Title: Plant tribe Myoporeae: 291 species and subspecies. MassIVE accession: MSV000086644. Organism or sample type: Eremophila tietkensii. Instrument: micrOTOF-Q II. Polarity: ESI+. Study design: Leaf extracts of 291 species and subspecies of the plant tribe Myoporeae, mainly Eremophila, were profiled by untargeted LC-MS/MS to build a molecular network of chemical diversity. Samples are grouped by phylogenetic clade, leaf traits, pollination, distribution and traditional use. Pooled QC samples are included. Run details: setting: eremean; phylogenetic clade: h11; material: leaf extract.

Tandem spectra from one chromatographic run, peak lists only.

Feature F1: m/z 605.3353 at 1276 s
303.1198 999
605.3433 367
304.1289 150
291.2027 38
174.1203 34

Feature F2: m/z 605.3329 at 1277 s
303.1198 999
304.1199 127
95.0912 41
273.2239 38
305.1336 34

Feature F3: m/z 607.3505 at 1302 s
305.1315 999
607.3506 483
306.1370 89
325.2126 53
307.1335 49

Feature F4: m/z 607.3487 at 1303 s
305.1345 999
607.3525 409
306.1384 149
165.0987 46
81.0698 42

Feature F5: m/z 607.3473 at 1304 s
305.1323 999
306.1369 190
325.2002 45
307.1097 32

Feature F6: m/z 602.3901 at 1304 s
183.0649 999
283.1516 244
265.1404 232
303.2321 100
233.1454 65
183.1611 64
247.1688 63
147.1142 57
285.2195 57
184.0659 55
267.1638 53
284.1498 48

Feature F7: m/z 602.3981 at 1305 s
183.0655 999
265.1441 370
283.1522 331
184.0727 119
303.2412 81
301.2124 75
179.1104 74
215.1873 69
284.1682 64
181.0832 58
147.1144 57
163.0719 57
257.2245 56
107.0822 49
357.2249 48
257.1783 47

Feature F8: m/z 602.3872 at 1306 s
183.0642 999
265.1424 297
283.1535 220
184.0700 146
303.2295 106
284.1487 89
181.0856 62
304.2351 59
201.1543 54
247.1643 54
267.1377 53
266.1546 52
179.1144 47
123.1216 46
257.2405 46
301.2585 46

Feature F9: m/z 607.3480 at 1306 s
305.1339 999
306.1353 188
325.2204 41
307.1455 38
135.0800 33
211.1257 30

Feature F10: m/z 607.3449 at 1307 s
305.1338 999
306.1436 210
325.2080 47

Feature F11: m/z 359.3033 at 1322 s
85.1000 999
71.0847 903
95.0861 752
81.0694 579
109.1012 354
99.1152 328
83.0845 298
123.1147 293
67.0538 241
267.2633 230
97.0996 220
69.0680 202
341.3059 172
57.0691 125
285.2680 123
86.1052 111
84.0862 105
111.1162 105

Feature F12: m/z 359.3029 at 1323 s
71.0846 999
85.1004 812
95.0852 624
81.0679 486
109.1020 456
97.1009 325
83.0851 309
267.2668 271
67.0540 265
69.0693 185
99.1190 177
123.1144 175
111.1164 152
341.2999 143
137.1328 130
86.1030 74
285.2814 74
342.3092 70

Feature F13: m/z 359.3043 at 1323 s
71.0854 999
85.1013 883
95.0870 677
109.1011 461
83.0839 421
81.0702 398
97.1032 367
267.2662 317
99.1169 312
67.0523 279
341.2998 254
123.1173 230
69.0682 227
111.1163 186
285.2807 172
137.1345 147
113.1302 104
249.2530 94

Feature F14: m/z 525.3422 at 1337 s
525.3497 999
223.1325 239
224.1224 44
325.2193 42
123.0446 35
523.3398 34
313.2517 34

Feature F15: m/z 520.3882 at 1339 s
183.1366 999
81.0696 616
85.0645 246
184.1411 127
137.1321 73
109.1050 64
82.0704 62
379.2408 59
149.1671 57
286.2143 57
165.1297 53

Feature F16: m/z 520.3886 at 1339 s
183.1374 999
81.0685 774
85.0624 128
184.1394 106
165.1222 57
285.2588 48
82.0729 47
303.2304 43

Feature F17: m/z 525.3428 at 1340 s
223.1266 999
224.1390 264
325.2092 153
343.2223 126
325.2595 120
327.2743 99

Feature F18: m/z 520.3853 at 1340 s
183.1374 999
81.0706 613
85.0638 227
184.1355 87
137.1343 51
201.1596 51

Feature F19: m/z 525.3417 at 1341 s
223.1271 999
325.2083 301
343.2219 173
224.1336 157

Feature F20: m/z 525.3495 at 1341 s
525.3511 999
223.1295 219
325.2091 76
343.2014 47

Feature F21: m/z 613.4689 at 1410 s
613.4780 999
335.2544 191
333.2529 107
595.4640 107
261.2269 89
337.2734 88
259.2318 83
503.3675 83
122.0976 74
194.0770 72
270.2502 72
81.0660 69
429.3337 69
135.1136 68
521.4396 61
595.5271 60
93.0669 59
596.4762 59

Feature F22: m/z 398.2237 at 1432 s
398.2403 999
398.3376 133
397.9911 37
397.3748 36
398.4655 33
